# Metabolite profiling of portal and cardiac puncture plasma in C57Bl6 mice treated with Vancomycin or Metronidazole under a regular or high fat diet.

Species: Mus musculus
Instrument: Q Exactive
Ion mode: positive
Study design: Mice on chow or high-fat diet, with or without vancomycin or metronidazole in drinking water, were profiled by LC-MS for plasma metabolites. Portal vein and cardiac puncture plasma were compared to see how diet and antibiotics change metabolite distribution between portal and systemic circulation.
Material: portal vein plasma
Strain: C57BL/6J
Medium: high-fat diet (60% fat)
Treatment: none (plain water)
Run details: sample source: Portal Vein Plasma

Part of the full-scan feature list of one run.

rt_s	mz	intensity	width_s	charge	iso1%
155	242.173	9.4e5	11	1	15
155	144.981	4.6e5	1	-	-
155	146.979	2.2e5	1	-	-
156	260.184	8.2e5	11	1	14
156	288.079	3.3e5	9	1	13
156	299.147	2.4e5	16	-	-
157	177.090	2.8e6	3	1	12
157	151.005	5.9e5	22	-	-
157	338.048	4.4e5	46	-	-
157	244.062	3.1e5	44	-	-
157	336.051	2.6e5	46	-	-
157	446.051	2.9e5	46	-	-
157	135.080	2.2e5	18	-	-
157	247.053	1.2e6	9	1	11
158	172.071	2.8e5	10	-	-
159	191.127	2.4e5	17	-	-
160	193.142	1.0e6	14	1	11
160	228.158	8.8e5	12	1	15
160	214.142	3.2e5	30	-	-
160	164.070	2.3e5	7	-	-
160	196.096	2.0e5	15	-	-
161	117.090	2.2e5	14	-	-
161	784.659	2.1e5	12	-	-
163	711.063	3.8e5	47	-	-
163	246.168	3.4e5	15	1	15
163	135.101	4.3e5	56	-	-
164	131.533	4.0e5	1	-	-
164	111.020	2.4e5	1	-	-
164	219.075	1.9e5	18	-	-
164	194.080	1.4e6	12	-	-
164	200.127	6.0e5	15	1	14
165	250.986	3.3e5	50	-	-
165	273.096	2.3e5	15	-	-
167	340.045	3.6e5	46	-	-
167	259.187	3.4e5	11	-	-
168	234.086	5.4e5	15	-	-
169	74.060	1.1e6	10	1	4
169	186.111	4.3e5	13	1	12
169	243.096	3.4e5	18	-	-
169	233.091	2.5e5	11	-	-
170	247.106	2.6e6	12	1	14
170	174.112	6.2e5	14	-	-
170	139.075	2.5e5	12	-	-
170	237.168	7.9e5	18	-	-
172	181.052	3.7e5	17	1	10
172	292.163	2.1e5	11	-	-
172	700.566	2.1e5	16	-	-
172	76.272	2.9e5	4	-	-
174	76.271	2.8e5	2	-	-
176	137.070	4.2e5	9	-	-
176	715.058	3.4e5	46	-	-
176	165.111	3.0e5	16	-	-
178	210.111	3.8e5	13	-	-
178	158.080	3.6e5	11	-	-
178	717.055	2.1e5	46	-	-
178	81.033	2.1e5	16	-	-
179	245.075	2.1e6	18	1	11
179	337.173	5.0e5	17	-	-
179	196.153	2.8e5	20	-	-
179	117.102	2.1e5	11	-	-
179	99.043	2.1e5	19	-	-
179	133.049	2.0e5	16	-	-
179	179.127	1.3e6	19	-	-
179	114.037	3.5e5	18	-	-
180	144.981	5.1e5	1	-	-
180	117.054	3.6e5	17	-	-
180	146.979	2.8e5	1	-	-
182	91.021	3.7e5	11	-	-
182	74.096	6.9e5	4	-	-
182	616.458	2.0e5	24	-	-
183	76.384	2.6e5	9	-	-
184	97.039	2.3e5	12	-	-
185	76.384	3.1e5	2	-	-
185	347.121	6.8e5	19	1	21
187	76.271	7.3e5	15	-	-
188	86.096	5.3e5	5	-	-
188	208.096	3.7e5	13	-	-
188	76.272	9.3e5	15	-	-
188	144.981	4.3e5	1	-	-
188	146.979	2.7e5	1	-	-
188	269.184	2.6e6	19	-	-
188	212.163	6.0e5	18	-	-
188	160.132	4.0e5	17	-	-
188	76.383	3.9e5	13	-	-
188	131.117	1.1e6	18	-	-
188	76.382	2.6e5	3	-	-
189	86.096	4.3e5	10	1	7
189	76.272	1.0e6	2	-	-
189	74.096	6.9e5	6	-	-
189	295.209	2.2e5	20	-	-
189	270.187	3.8e5	18	-	-
190	251.101	5.8e5	13	-	-
190	426.318	3.2e5	20	-	-
190	331.268	6.0e5	18	-	-
190	100.075	5.8e5	5	-	-
192	76.272	1.0e6	1	-	-
193	76.272	1.0e6	1	-	-
193	160.096	9.2e5	14	-	-
193	669.456	3.1e5	18	1	28
193	686.510	5.1e5	8	1	41
